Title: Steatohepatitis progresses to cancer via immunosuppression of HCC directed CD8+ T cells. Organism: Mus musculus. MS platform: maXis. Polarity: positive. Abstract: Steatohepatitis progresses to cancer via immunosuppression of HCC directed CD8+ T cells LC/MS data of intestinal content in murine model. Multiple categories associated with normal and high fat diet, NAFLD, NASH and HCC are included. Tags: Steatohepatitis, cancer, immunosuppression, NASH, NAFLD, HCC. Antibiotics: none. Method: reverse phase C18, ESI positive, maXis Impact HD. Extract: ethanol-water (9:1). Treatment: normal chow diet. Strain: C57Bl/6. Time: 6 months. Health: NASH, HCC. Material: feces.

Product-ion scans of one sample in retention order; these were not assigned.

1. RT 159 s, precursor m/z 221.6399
79.053 = 0.04
107.049 = 1.00
108.052 = 0.07
119.046 = 0.06
121.060 = 0.05
149.062 = 0.06
170.122 = 0.05
206.119 = 0.42

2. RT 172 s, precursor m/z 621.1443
82.016 = 0.14
181.046 = 0.24
182.138 = 0.19
204.104 = 0.13
206.120 = 0.18
230.149 = 0.14
246.062 = 0.13
288.124 = 0.13
414.079 = 0.16
423.076 = 0.22
441.108 = 0.43
498.143 = 0.13
536.135 = 0.21
577.783 = 0.13
585.329 = 0.15
614.183 = 0.14
618.221 = 0.16
621.145 = 1.00

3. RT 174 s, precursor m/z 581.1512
149.061 = 0.07
151.025 = 0.08
160.041 = 0.09
167.078 = 0.11
181.050 = 1.00
209.080 = 0.23
271.124 = 0.07
279.129 = 0.08
287.063 = 0.09
391.144 = 0.10
405.101 = 0.07
415.136 = 0.08
507.609 = 0.09
527.253 = 0.09
528.602 = 0.08
579.193 = 0.12
579.340 = 0.09
581.157 = 0.08

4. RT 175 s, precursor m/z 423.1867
137.100 = 0.13
147.113 = 0.11
155.065 = 0.10
201.122 = 0.15
227.104 = 0.12
229.117 = 0.16
239.187 = 0.13
260.198 = 0.12
290.122 = 0.14
309.133 = 0.09
311.102 = 0.10
337.212 = 0.14
347.124 = 0.09
353.764 = 0.10
393.185 = 0.09
420.740 = 0.10
421.208 = 0.23
423.188 = 1.00

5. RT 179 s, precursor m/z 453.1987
125.099 = 0.08
173.145 = 0.10
182.071 = 0.09
225.051 = 0.08
226.000 = 0.09
234.178 = 0.09
245.109 = 0.08
246.095 = 0.07
281.055 = 0.08
338.877 = 0.11
372.714 = 0.08
392.108 = 0.09
405.085 = 0.13
406.088 = 0.08
409.804 = 0.08
422.863 = 0.08
450.248 = 0.12
453.201 = 1.00

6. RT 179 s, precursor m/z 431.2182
120.082 = 0.21
123.045 = 0.18
137.061 = 0.42
173.123 = 0.18
179.091 = 0.18
181.096 = 0.20
216.123 = 0.20
236.128 = 0.33
249.079 = 0.23
253.156 = 0.44
267.171 = 0.28
271.066 = 0.18
283.057 = 0.23
290.132 = 0.18
313.077 = 0.30
429.164 = 0.26
429.262 = 0.33
431.216 = 1.00

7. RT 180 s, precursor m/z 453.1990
116.068 = 0.25
122.021 = 0.15
137.063 = 0.17
151.045 = 0.22
171.158 = 0.27
186.048 = 0.15
193.019 = 0.16
244.058 = 0.15
251.102 = 0.23
279.106 = 0.18
327.146 = 0.15
377.066 = 0.15
393.204 = 0.15
415.181 = 0.18
431.687 = 0.19
434.440 = 0.28
450.190 = 0.16
453.197 = 1.00

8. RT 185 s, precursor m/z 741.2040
145.031 = 0.11
148.076 = 0.09
177.055 = 1.00
178.058 = 0.12
183.070 = 0.08
285.076 = 0.09
339.110 = 0.09
366.146 = 0.09
510.664 = 0.08
585.131 = 0.08
621.152 = 0.08
651.170 = 0.09
676.184 = 0.11
705.176 = 0.10
723.180 = 0.17
725.199 = 0.10
739.314 = 0.08
741.208 = 0.42

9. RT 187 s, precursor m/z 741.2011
86.099 = 0.11
145.030 = 0.11
151.051 = 0.11
177.056 = 1.00
178.056 = 0.11
295.058 = 0.23
361.092 = 0.11
364.091 = 0.11
373.092 = 0.11
448.536 = 0.12
553.099 = 0.12
584.507 = 0.11
619.325 = 0.16
663.657 = 0.12
675.177 = 0.22
723.193 = 0.15
724.212 = 0.12
741.208 = 0.35

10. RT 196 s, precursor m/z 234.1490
108.046 = 0.11
113.959 = 0.09
133.102 = 0.10
146.060 = 0.09
158.059 = 0.11
174.028 = 0.10
176.067 = 0.11
191.958 = 0.13
192.139 = 0.16
193.098 = 0.16
194.010 = 0.10
200.024 = 0.12
201.120 = 0.09
201.138 = 0.12
202.059 = 0.10
216.139 = 0.10
221.743 = 0.11
234.152 = 1.00

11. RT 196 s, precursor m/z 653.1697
148.079 = 0.06
167.077 = 0.06
187.107 = 0.08
209.073 = 0.06
220.123 = 0.06
225.128 = 0.08
237.098 = 0.07
243.136 = 0.06
266.073 = 0.06
331.082 = 1.00
332.094 = 0.11
333.089 = 0.06
360.139 = 0.06
376.981 = 0.07
530.158 = 0.08
580.112 = 0.06
650.806 = 0.07
653.170 = 0.67

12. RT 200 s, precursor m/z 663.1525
86.095 = 0.16
91.055 = 0.11
155.008 = 0.10
202.100 = 0.14
203.042 = 0.12
229.154 = 0.11
232.057 = 0.13
268.093 = 0.11
271.064 = 0.10
302.143 = 0.10
313.107 = 0.13
323.248 = 0.11
423.097 = 0.19
483.113 = 0.18
532.203 = 0.11
654.163 = 0.11
661.246 = 0.14
663.147 = 1.00

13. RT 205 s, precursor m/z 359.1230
87.025 = 0.17
106.065 = 0.57
118.062 = 0.19
160.044 = 1.00
174.058 = 0.28
181.050 = 0.28
203.079 = 0.13
214.071 = 0.14
217.062 = 0.16
237.161 = 0.13
251.118 = 0.14
259.072 = 0.18
276.072 = 0.14
324.141 = 0.34
324.272 = 0.13
333.089 = 0.26
337.136 = 0.14
339.286 = 0.24

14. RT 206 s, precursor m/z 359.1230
106.065 = 0.29
114.039 = 0.12
128.053 = 0.18
134.059 = 0.11
143.911 = 0.10
146.062 = 0.12
154.081 = 0.11
160.042 = 1.00
175.089 = 0.14
247.153 = 0.10
259.095 = 0.09
279.117 = 0.09
303.090 = 0.12
305.121 = 0.11
307.072 = 0.10
324.142 = 0.31
333.089 = 0.39
337.137 = 0.26

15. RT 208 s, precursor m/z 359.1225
106.064 = 0.57
118.069 = 0.27
130.067 = 0.20
157.023 = 0.19
160.043 = 1.00
161.041 = 0.22
165.171 = 0.21
173.070 = 0.25
178.100 = 0.20
182.097 = 0.31
201.065 = 0.24
205.133 = 0.19
219.065 = 0.20
275.111 = 0.22
324.139 = 0.52
333.094 = 0.38
334.090 = 0.42
337.236 = 0.19

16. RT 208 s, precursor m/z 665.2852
166.055 = 0.15
181.049 = 0.30
224.074 = 0.14
286.128 = 0.14
303.133 = 0.21
345.158 = 0.19
433.165 = 0.13
457.151 = 0.15
474.169 = 0.13
482.274 = 0.13
579.239 = 0.19
615.245 = 0.50
616.249 = 0.29
617.250 = 0.15
647.271 = 1.00
648.274 = 0.40
649.267 = 0.14
663.161 = 0.36

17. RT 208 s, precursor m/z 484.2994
83.026 = 0.13
110.078 = 0.13
131.068 = 0.10
131.121 = 0.13
132.080 = 0.12
156.076 = 0.11
157.086 = 0.10
157.100 = 0.11
374.747 = 0.11
381.202 = 0.12
414.244 = 0.10
425.289 = 0.10
447.009 = 0.11
469.270 = 0.13
481.261 = 0.15
482.263 = 0.18
482.292 = 0.19
484.303 = 1.00

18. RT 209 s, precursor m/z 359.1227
87.026 = 0.19
146.057 = 0.23
160.043 = 1.00
161.047 = 0.12
181.049 = 0.17
203.068 = 0.13
216.090 = 0.18
247.244 = 0.15
265.258 = 0.26
289.189 = 0.18
307.111 = 0.15
324.137 = 0.39
324.259 = 0.14
333.088 = 0.26
337.119 = 0.17
339.290 = 0.13
350.124 = 0.20
357.274 = 0.14

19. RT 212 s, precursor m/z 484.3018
97.107 = 0.08
178.059 = 0.06
181.050 = 0.06
211.116 = 0.07
234.128 = 0.07
238.166 = 0.06
249.083 = 0.07
361.098 = 0.06
362.159 = 0.08
420.289 = 0.07
436.142 = 0.11
438.295 = 0.13
439.277 = 0.06
440.980 = 0.10
457.071 = 0.06
481.274 = 0.07
482.315 = 0.15
484.303 = 1.00

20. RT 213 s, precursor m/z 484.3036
121.079 = 0.06
139.115 = 0.06
147.118 = 0.08
156.079 = 0.14
158.112 = 0.06
204.113 = 0.09
205.090 = 0.06
319.148 = 0.06
351.114 = 0.06
357.292 = 0.06
373.675 = 0.06
429.158 = 0.06
439.302 = 0.10
450.733 = 0.06
470.084 = 0.07
474.241 = 0.07
479.034 = 0.07
484.302 = 1.00

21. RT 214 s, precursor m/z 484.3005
83.081 = 0.06
110.072 = 0.06
138.064 = 0.05
156.082 = 0.06
158.093 = 0.06
237.181 = 0.07
258.117 = 0.05
259.127 = 0.05
282.098 = 0.05
361.000 = 0.06
370.858 = 0.05
424.287 = 0.05
436.282 = 0.07
438.303 = 0.06
466.290 = 0.14
482.216 = 0.05
482.285 = 0.06
484.299 = 1.00

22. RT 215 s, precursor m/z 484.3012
131.033 = 0.14
139.111 = 0.22
156.077 = 0.18
163.039 = 0.13
184.104 = 0.14
230.116 = 0.15
316.114 = 0.17
402.077 = 0.14
418.124 = 0.16
420.189 = 0.14
438.109 = 0.13
438.300 = 0.13
466.284 = 0.18
482.185 = 0.16
482.214 = 0.18
482.256 = 0.25
482.291 = 0.20
484.297 = 1.00

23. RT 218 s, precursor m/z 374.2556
84.082 = 0.12
127.113 = 0.15
135.117 = 0.16
149.060 = 0.11
175.105 = 0.10
213.088 = 0.18
216.067 = 0.11
233.156 = 0.12
255.068 = 0.21
284.105 = 0.15
298.998 = 0.13
326.212 = 0.11
337.109 = 0.13
343.688 = 0.11
353.702 = 0.10
359.146 = 0.13
372.240 = 0.12
374.253 = 1.00

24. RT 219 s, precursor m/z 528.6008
255.070 = 0.07
274.037 = 0.08
277.047 = 1.00
278.050 = 0.12
283.044 = 0.08
295.055 = 0.07
329.033 = 0.05
401.070 = 0.13

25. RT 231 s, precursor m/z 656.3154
97.031 = 0.17
133.050 = 0.39
141.020 = 0.22
142.030 = 0.14
145.047 = 1.00
162.055 = 0.13
163.062 = 0.26
187.057 = 0.13
204.988 = 0.13
205.067 = 0.61
206.071 = 0.13
217.194 = 0.15
339.099 = 0.19
439.362 = 0.26
457.367 = 0.24
458.370 = 0.16
612.294 = 0.15
654.208 = 0.15

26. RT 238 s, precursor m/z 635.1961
321.076 = 0.11
337.077 = 0.13
346.090 = 0.13
361.081 = 0.14
379.075 = 0.23
403.077 = 0.15
409.099 = 0.11
421.091 = 0.19
427.097 = 0.14
445.112 = 0.17
469.114 = 0.19
493.129 = 0.11
509.136 = 0.14
536.227 = 0.20
599.135 = 0.13
617.188 = 0.36
618.180 = 0.13
635.199 = 1.00

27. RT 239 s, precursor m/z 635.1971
307.063 = 0.10
309.070 = 0.17
325.067 = 0.11
333.081 = 0.08
337.071 = 0.11
379.083 = 0.16
391.073 = 0.11
445.109 = 0.16
451.096 = 0.15
469.111 = 0.24
493.092 = 0.14
511.115 = 0.11
527.152 = 0.09
536.227 = 0.14
564.156 = 0.09
599.187 = 0.12
617.183 = 0.27
635.197 = 1.00

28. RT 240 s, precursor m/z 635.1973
187.160 = 0.23
269.089 = 0.19
307.059 = 0.21
309.073 = 0.19
321.073 = 0.21
337.077 = 0.38
385.065 = 0.19
391.087 = 0.20
421.075 = 0.21
469.115 = 0.27
475.092 = 0.19
493.115 = 0.37
511.121 = 0.18
527.156 = 0.37
599.164 = 0.19
617.178 = 0.69
618.193 = 0.30
635.191 = 1.00

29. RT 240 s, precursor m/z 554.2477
168.043 = 0.10
224.997 = 0.11
358.144 = 0.10
389.262 = 0.14
433.205 = 0.11
501.222 = 0.14
516.523 = 0.10
516.785 = 0.13
518.222 = 0.13
519.140 = 0.11
519.222 = 0.17
521.695 = 0.10
536.231 = 0.33
542.134 = 0.12
547.518 = 0.11
551.280 = 0.12
552.283 = 0.13
554.244 = 1.00

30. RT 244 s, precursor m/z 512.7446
121.101 = 0.06
133.103 = 0.05
145.103 = 0.08
185.129 = 0.05
261.031 = 0.08
279.038 = 0.25
335.029 = 0.20
462.263 = 0.05
478.268 = 0.06
480.272 = 0.11
492.231 = 0.10
501.233 = 1.00
501.689 = 0.05
501.737 = 0.47
502.245 = 0.21
502.740 = 0.07
505.236 = 0.05
509.695 = 0.05

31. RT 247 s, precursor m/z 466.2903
121.099 = 0.08
136.082 = 0.08
157.082 = 0.09
178.025 = 0.09
187.088 = 0.10
189.116 = 0.11
216.829 = 0.09
253.228 = 0.09
269.159 = 0.09
285.231 = 0.09
380.058 = 0.09
400.224 = 0.17
416.075 = 0.10
448.238 = 0.10
449.214 = 0.09
464.125 = 0.10
464.270 = 0.10
466.295 = 1.00

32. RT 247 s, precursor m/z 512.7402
121.101 = 0.12
161.130 = 0.07
170.997 = 0.07
261.027 = 0.08
274.060 = 0.07
279.033 = 0.09
335.027 = 0.14
335.234 = 0.07
363.114 = 0.07
478.280 = 0.09
480.276 = 0.11
481.156 = 0.07
492.227 = 0.11
501.234 = 1.00
501.739 = 0.38
502.227 = 0.12
502.757 = 0.09
510.285 = 0.08

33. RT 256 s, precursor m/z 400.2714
95.007 = 0.07
135.118 = 0.11
144.105 = 0.07
149.133 = 0.07
153.130 = 0.05
161.135 = 0.05
171.083 = 0.04
200.151 = 0.04
212.967 = 0.05
267.110 = 0.04
301.186 = 0.04
306.118 = 0.04
329.097 = 0.05
350.301 = 0.05
371.196 = 0.04
379.121 = 0.06
398.250 = 0.09
400.271 = 1.00

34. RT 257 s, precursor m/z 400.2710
99.987 = 0.06
109.064 = 0.08
153.128 = 0.07
161.040 = 0.08
162.135 = 0.10
185.099 = 0.10
213.060 = 0.07
221.157 = 0.09
257.132 = 0.08
261.169 = 0.06
313.108 = 0.07
338.243 = 0.09
339.225 = 0.11
346.032 = 0.08
357.126 = 0.07
361.744 = 0.06
363.161 = 0.08
400.270 = 1.00

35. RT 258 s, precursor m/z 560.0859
151.042 = 0.05
185.088 = 0.06
215.068 = 0.04
271.061 = 0.70
272.055 = 0.11
272.076 = 0.07
281.122 = 0.04
292.692 = 0.05
293.042 = 1.00
294.044 = 0.12
319.138 = 0.04
327.024 = 0.11
345.025 = 0.07
363.037 = 0.23
476.914 = 0.04
555.759 = 0.05
557.222 = 0.06
557.323 = 0.05

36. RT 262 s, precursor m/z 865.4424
163.061 = 0.15
255.215 = 0.09
295.101 = 0.20
337.250 = 0.17
355.264 = 1.00
356.266 = 0.23
373.273 = 0.71
374.280 = 0.25
391.284 = 0.75
392.290 = 0.25
541.331 = 0.10
571.295 = 0.09
571.350 = 0.51
572.351 = 0.20
573.348 = 0.08
703.391 = 0.17
733.408 = 0.15
865.455 = 0.10

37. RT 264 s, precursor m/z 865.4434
127.038 = 0.13
133.104 = 0.09
163.061 = 0.26
295.109 = 0.14
320.252 = 0.09
337.251 = 0.13
355.260 = 0.57
356.264 = 0.13
373.275 = 1.00
374.281 = 0.20
391.282 = 0.88
392.286 = 0.19
571.344 = 0.32
572.341 = 0.22
703.388 = 0.20
704.393 = 0.14
733.400 = 0.09
865.439 = 0.09

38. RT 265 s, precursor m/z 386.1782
158.995 = 0.10
177.007 = 0.09
191.042 = 0.07
193.062 = 0.07
200.045 = 0.13
209.142 = 0.07
219.016 = 0.07
232.052 = 0.07
279.035 = 0.10
287.145 = 0.07
296.145 = 0.08
353.252 = 0.14
354.706 = 0.07
368.176 = 0.07
371.259 = 0.12
377.172 = 0.36
378.182 = 0.11
386.175 = 1.00

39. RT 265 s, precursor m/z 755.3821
145.051 = 0.02
177.976 = 0.02
271.058 = 0.02
297.113 = 0.02
355.261 = 0.03
377.174 = 0.07
377.676 = 0.02
386.174 = 0.09
386.682 = 0.03
446.211 = 0.02
489.157 = 0.02
593.330 = 0.10
594.331 = 0.02
734.410 = 0.02
752.373 = 0.10
752.884 = 0.08
753.369 = 0.13
755.383 = 1.00

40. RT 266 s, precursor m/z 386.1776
158.997 = 0.11
170.998 = 0.10
177.008 = 0.08
191.041 = 0.14
200.047 = 0.22
202.099 = 0.08
279.040 = 0.45
304.145 = 0.16
305.156 = 0.13
314.155 = 0.20
321.044 = 0.09
337.254 = 0.10
353.246 = 0.14
376.172 = 0.11
377.174 = 0.39
377.675 = 0.13
378.170 = 0.11
386.178 = 1.00

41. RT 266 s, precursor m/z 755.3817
207.142 = 0.02
371.685 = 0.02
376.161 = 0.02
377.176 = 0.03
386.176 = 0.07
409.196 = 0.02
463.230 = 0.02
582.516 = 0.02
593.325 = 0.05
616.724 = 0.02
618.796 = 0.02
751.380 = 0.02
751.859 = 0.06
752.371 = 0.10
752.426 = 0.02
752.878 = 0.11
753.362 = 0.37
755.382 = 1.00

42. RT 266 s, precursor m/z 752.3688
110.070 = 0.22
133.033 = 0.20
345.177 = 0.20
353.238 = 0.40
354.248 = 0.19
355.265 = 0.58
373.268 = 0.48
376.666 = 0.22
377.164 = 0.23
377.679 = 0.23
385.177 = 0.29
386.176 = 0.42
391.279 = 0.18
589.321 = 0.20
593.338 = 0.21
593.776 = 0.19
609.304 = 0.20
752.379 = 1.00

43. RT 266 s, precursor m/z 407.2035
123.078 = 0.09
200.046 = 0.12
219.088 = 0.08
296.147 = 0.08
305.142 = 0.07
339.217 = 0.19
341.247 = 0.09
353.240 = 0.09
371.260 = 0.09
376.165 = 0.09
377.172 = 0.41
377.669 = 0.20
386.182 = 1.00
386.681 = 0.23
387.668 = 0.07
389.275 = 0.11
396.184 = 0.09
407.204 = 0.12

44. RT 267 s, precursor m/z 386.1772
123.118 = 0.14
127.040 = 0.20
158.997 = 0.34
177.006 = 0.40
200.043 = 0.33
219.016 = 0.22
262.041 = 0.16
279.037 = 0.21
295.132 = 0.25
296.147 = 0.17
335.225 = 0.17
341.248 = 0.15
376.166 = 0.48
376.670 = 0.34
377.176 = 0.20
377.677 = 0.15
379.183 = 0.14
386.178 = 1.00

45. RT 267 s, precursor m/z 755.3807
285.069 = 0.04
296.126 = 0.04
377.176 = 0.05
395.186 = 0.05
401.231 = 0.04
459.181 = 0.05
573.290 = 0.03
593.234 = 0.04
593.326 = 0.14
615.607 = 0.04
629.305 = 0.04
649.376 = 0.03
751.367 = 0.05
752.367 = 0.06
752.877 = 0.04
753.318 = 0.07
753.367 = 0.70
755.381 = 1.00

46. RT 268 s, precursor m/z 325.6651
129.072 = 0.13
158.994 = 0.22
159.115 = 0.13
175.153 = 0.15
177.001 = 0.19
264.191 = 0.17
266.263 = 0.13
269.089 = 0.12
277.141 = 0.23
295.147 = 0.14
296.142 = 0.34
305.153 = 0.49
305.371 = 0.15
314.162 = 0.67
316.157 = 0.13
323.161 = 1.00
323.664 = 0.43
324.162 = 0.18

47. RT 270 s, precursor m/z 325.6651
124.992 = 0.14
128.023 = 0.15
149.096 = 0.19
159.115 = 0.18
177.005 = 0.33
232.104 = 0.15
233.152 = 0.14
262.098 = 0.15
269.105 = 0.16
304.145 = 1.00
305.148 = 0.17
313.148 = 0.51
314.160 = 0.37
314.670 = 0.17
315.234 = 0.15
323.168 = 0.20
323.669 = 0.22
324.163 = 0.21

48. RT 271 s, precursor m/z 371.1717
158.996 = 0.07
173.129 = 0.06
175.148 = 0.05
177.005 = 0.08
180.939 = 0.05
185.040 = 0.13
195.142 = 0.06
236.124 = 0.08
279.040 = 0.05
296.145 = 0.05
314.158 = 0.05
314.662 = 0.06
351.216 = 0.05
355.266 = 0.14
362.166 = 0.37
362.672 = 0.08
364.162 = 0.06
371.174 = 1.00

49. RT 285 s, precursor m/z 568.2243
393.209 = 0.20
411.223 = 0.58
412.224 = 0.10
429.231 = 0.24
447.243 = 0.24
465.251 = 0.11
509.200 = 0.08
527.197 = 0.41
528.204 = 0.14
543.201 = 0.08
545.207 = 1.00
546.212 = 0.33
547.212 = 0.09
548.308 = 0.07
551.228 = 0.08
561.188 = 0.09
565.321 = 0.08
568.224 = 0.10

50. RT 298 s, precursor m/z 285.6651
109.101 = 0.23
118.072 = 0.19
164.077 = 0.30
193.105 = 0.31
203.102 = 0.30
206.117 = 0.44
210.128 = 0.29
215.122 = 0.67
224.126 = 0.78
233.131 = 0.26
242.134 = 0.65
242.290 = 0.19
245.146 = 0.24
251.092 = 0.23
251.146 = 1.00
260.144 = 0.30
263.151 = 0.44
272.156 = 0.70

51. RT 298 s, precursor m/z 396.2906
88.074 = 0.21
119.089 = 0.18
151.080 = 0.15
162.074 = 0.13
175.108 = 0.13
180.100 = 0.17
203.182 = 0.16
238.118 = 0.18
245.191 = 0.14
327.154 = 0.14
330.241 = 0.24
359.264 = 0.27
360.253 = 0.26
366.134 = 0.15
368.153 = 0.14
377.278 = 1.00
378.270 = 0.15
396.285 = 0.82

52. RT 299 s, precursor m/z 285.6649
143.053 = 0.08
170.077 = 0.10
174.195 = 0.12
191.100 = 0.13
206.117 = 0.11
207.119 = 0.14
215.123 = 0.36
224.126 = 1.00
233.131 = 0.49
242.136 = 0.39
243.012 = 0.10
251.081 = 0.11
251.142 = 0.28
260.145 = 0.28
260.909 = 0.11
263.143 = 0.09
272.159 = 0.29
274.161 = 0.11

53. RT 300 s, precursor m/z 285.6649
157.109 = 0.22
181.091 = 0.20
201.116 = 0.29
211.120 = 0.24
215.119 = 0.42
224.124 = 0.44
233.130 = 0.38
233.791 = 0.22
242.135 = 0.49
245.144 = 0.24
251.137 = 0.83
252.149 = 0.21
254.143 = 0.20
260.148 = 1.00
263.148 = 0.20
272.128 = 0.35
272.149 = 0.26
283.159 = 0.31

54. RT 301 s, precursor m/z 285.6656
133.101 = 0.30
144.083 = 0.22
189.088 = 0.20
195.931 = 0.20
215.119 = 0.30
218.125 = 0.31
224.124 = 1.00
233.099 = 0.20
233.130 = 0.26
236.138 = 0.26
251.141 = 0.85
260.147 = 0.48
263.093 = 0.24
263.154 = 0.28
268.949 = 0.22
272.154 = 0.74
273.162 = 0.27
274.152 = 0.27

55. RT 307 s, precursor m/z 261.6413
83.086 = 0.10
142.020 = 0.11
147.116 = 0.10
173.092 = 0.11
173.134 = 0.10
176.072 = 0.11
180.205 = 0.13
193.020 = 0.10
193.045 = 0.17
205.077 = 0.10
214.115 = 0.28
221.099 = 0.12
222.122 = 0.12
223.118 = 0.91
232.123 = 0.30
241.127 = 1.00
250.134 = 0.55
259.134 = 0.19

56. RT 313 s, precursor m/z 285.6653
85.063 = 0.11
159.117 = 0.21
200.111 = 0.15
203.101 = 0.16
206.112 = 0.17
215.121 = 0.63
216.119 = 0.11
217.116 = 0.09
224.124 = 1.00
225.127 = 0.11
233.131 = 0.72
242.136 = 0.22
251.144 = 0.13
254.146 = 0.26
260.145 = 0.16
263.147 = 0.39
272.155 = 0.77
274.161 = 0.16

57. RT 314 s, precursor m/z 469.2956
355.261 = 0.12
356.269 = 0.06
411.223 = 0.06
428.272 = 0.05
429.233 = 0.20
431.274 = 0.09
437.277 = 0.30
437.777 = 0.10
438.277 = 0.04
446.280 = 1.00
446.778 = 0.32
447.240 = 0.56
448.246 = 0.23
448.284 = 0.05
448.778 = 0.12
449.285 = 0.07
457.787 = 0.15
465.257 = 0.15

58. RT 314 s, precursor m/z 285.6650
81.071 = 0.10
85.063 = 0.11
161.131 = 0.10
185.086 = 0.16
190.094 = 0.11
200.116 = 0.17
206.117 = 0.17
215.121 = 0.40
224.126 = 0.83
225.130 = 0.13
233.130 = 1.00
245.139 = 0.17
251.140 = 0.14
254.144 = 0.29
260.144 = 0.35
263.150 = 0.43
272.154 = 0.71
274.160 = 0.30

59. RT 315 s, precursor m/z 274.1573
83.085 = 0.24
135.120 = 0.45
175.153 = 0.25
179.086 = 0.23
181.079 = 0.40
195.137 = 0.23
197.134 = 0.31
206.118 = 0.24
215.123 = 0.85
224.125 = 1.00
233.126 = 0.46
241.183 = 0.24
242.138 = 0.29
254.145 = 0.41
257.091 = 0.27
260.146 = 0.34
263.148 = 0.99
272.148 = 0.33

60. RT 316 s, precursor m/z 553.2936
85.029 = 0.13
117.070 = 0.04
133.099 = 0.03
145.065 = 0.05
148.099 = 0.03
234.238 = 0.03
242.141 = 0.04
243.154 = 0.03
282.160 = 0.03
303.173 = 0.03
340.041 = 0.03
376.254 = 0.03
391.280 = 0.03
427.195 = 0.04
509.219 = 0.07
510.228 = 0.06
551.321 = 0.03
553.293 = 1.00

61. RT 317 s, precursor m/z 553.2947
81.073 = 0.04
85.028 = 0.18
122.011 = 0.04
144.102 = 0.15
159.126 = 0.05
215.033 = 0.04
240.056 = 0.04
295.226 = 0.04
376.244 = 0.05
407.226 = 0.04
424.254 = 0.06
425.254 = 0.04
437.771 = 0.04
446.208 = 0.05
463.232 = 0.04
509.214 = 0.06
527.232 = 0.05
553.293 = 1.00

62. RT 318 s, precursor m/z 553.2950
85.024 = 0.06
142.944 = 0.05
144.105 = 0.07
274.111 = 0.06
355.266 = 0.06
361.414 = 0.05
377.923 = 0.07
381.719 = 0.06
406.152 = 0.05
445.213 = 0.07
509.217 = 0.16
511.806 = 0.05
526.987 = 0.05
527.231 = 0.06
540.002 = 0.05
540.514 = 0.08
551.332 = 0.07
553.293 = 1.00

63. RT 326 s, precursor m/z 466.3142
93.071 = 0.57
111.086 = 0.69
122.028 = 0.59
124.004 = 0.55
191.090 = 0.62
227.895 = 0.52
248.143 = 0.53
288.836 = 0.64
289.250 = 0.72
305.216 = 0.88
339.217 = 0.52
408.329 = 0.55
411.275 = 0.55
411.347 = 0.52
422.875 = 0.60
449.334 = 0.79
464.244 = 1.00
464.338 = 0.83

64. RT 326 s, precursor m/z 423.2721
105.071 = 0.18
147.041 = 0.16
173.097 = 0.14
205.096 = 0.12
223.119 = 0.12
227.063 = 0.12
227.179 = 0.12
263.147 = 0.13
341.251 = 0.28
370.253 = 0.19
387.246 = 0.15
404.220 = 0.14
404.722 = 0.12
405.218 = 0.18
405.266 = 1.00
406.272 = 0.43
414.229 = 0.13
423.267 = 0.74

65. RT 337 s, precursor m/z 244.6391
81.069 = 0.11
107.083 = 0.10
131.083 = 0.05
147.120 = 0.05
157.027 = 0.05
157.103 = 0.06
170.081 = 0.06
171.081 = 0.05
183.106 = 0.07
190.099 = 0.05
191.104 = 0.09
206.109 = 0.14
207.116 = 0.05
215.115 = 0.22
224.127 = 0.80
233.129 = 0.99
242.136 = 1.00
243.135 = 0.13

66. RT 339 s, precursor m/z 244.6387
91.054 = 0.06
95.086 = 0.06
135.115 = 0.08
138.075 = 0.07
142.063 = 0.05
151.078 = 0.06
156.060 = 0.05
159.052 = 0.05
159.118 = 0.09
191.102 = 0.16
196.098 = 0.06
197.105 = 0.06
215.121 = 0.17
224.126 = 0.60
233.131 = 0.58
234.133 = 0.19
242.082 = 0.06
242.135 = 1.00

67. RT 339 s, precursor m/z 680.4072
121.100 = 0.11
169.106 = 0.12
274.278 = 0.27
322.181 = 0.11
335.191 = 0.12
355.262 = 0.87
356.265 = 0.32
373.272 = 0.20
374.170 = 0.11
412.229 = 0.16
447.243 = 0.28
465.254 = 0.72
466.258 = 0.17
483.273 = 0.18
623.412 = 0.16
632.410 = 0.82
632.910 = 1.00
633.417 = 0.47

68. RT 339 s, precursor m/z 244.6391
107.088 = 0.04
171.084 = 0.05
206.111 = 0.07
224.124 = 0.19
233.131 = 0.80
242.136 = 1.00

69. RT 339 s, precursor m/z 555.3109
85.103 = 0.07
93.037 = 0.04
109.102 = 0.06
118.040 = 0.06
145.046 = 0.06
152.071 = 0.05
203.180 = 0.06
204.104 = 0.05
249.185 = 0.04
274.112 = 0.09
364.676 = 0.04
372.232 = 0.04
431.268 = 0.04
457.186 = 0.04
474.025 = 0.04
539.283 = 0.04
547.755 = 0.04
555.310 = 1.00

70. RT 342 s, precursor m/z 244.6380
146.110 = 0.04
173.019 = 0.06
191.103 = 0.07
203.101 = 0.04
207.054 = 0.04
224.125 = 0.35
233.132 = 0.69
242.136 = 1.00
243.135 = 0.13

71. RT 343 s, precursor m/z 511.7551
97.105 = 0.08
129.058 = 0.05
145.106 = 0.04
201.007 = 0.08
219.017 = 0.17
237.030 = 0.09
241.019 = 0.05
279.040 = 0.10
335.025 = 0.10
425.093 = 0.06
481.083 = 0.22
482.098 = 0.06
491.242 = 0.08
500.247 = 1.00
500.746 = 0.49
501.250 = 0.08
501.750 = 0.10
511.750 = 0.08

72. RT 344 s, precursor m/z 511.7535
219.018 = 0.06
261.030 = 0.05
279.040 = 0.09
293.019 = 0.05
335.026 = 0.06
481.087 = 0.17
491.242 = 0.14
500.247 = 1.00
500.746 = 0.27
501.250 = 0.07

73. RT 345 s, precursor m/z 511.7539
279.039 = 0.09
280.064 = 0.06
335.034 = 0.06
425.097 = 0.05
481.087 = 0.14
491.242 = 0.15
500.246 = 1.00
500.747 = 0.50
501.247 = 0.13

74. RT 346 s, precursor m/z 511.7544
85.030 = 0.04
129.053 = 0.04
149.130 = 0.07
201.006 = 0.05
219.021 = 0.07
237.029 = 0.06
261.028 = 0.06
279.040 = 0.20
280.061 = 0.10
293.015 = 0.08
335.027 = 0.15
425.097 = 0.06
481.089 = 0.33
482.088 = 0.06
491.240 = 0.07
500.247 = 1.00
500.749 = 0.48
501.245 = 0.15
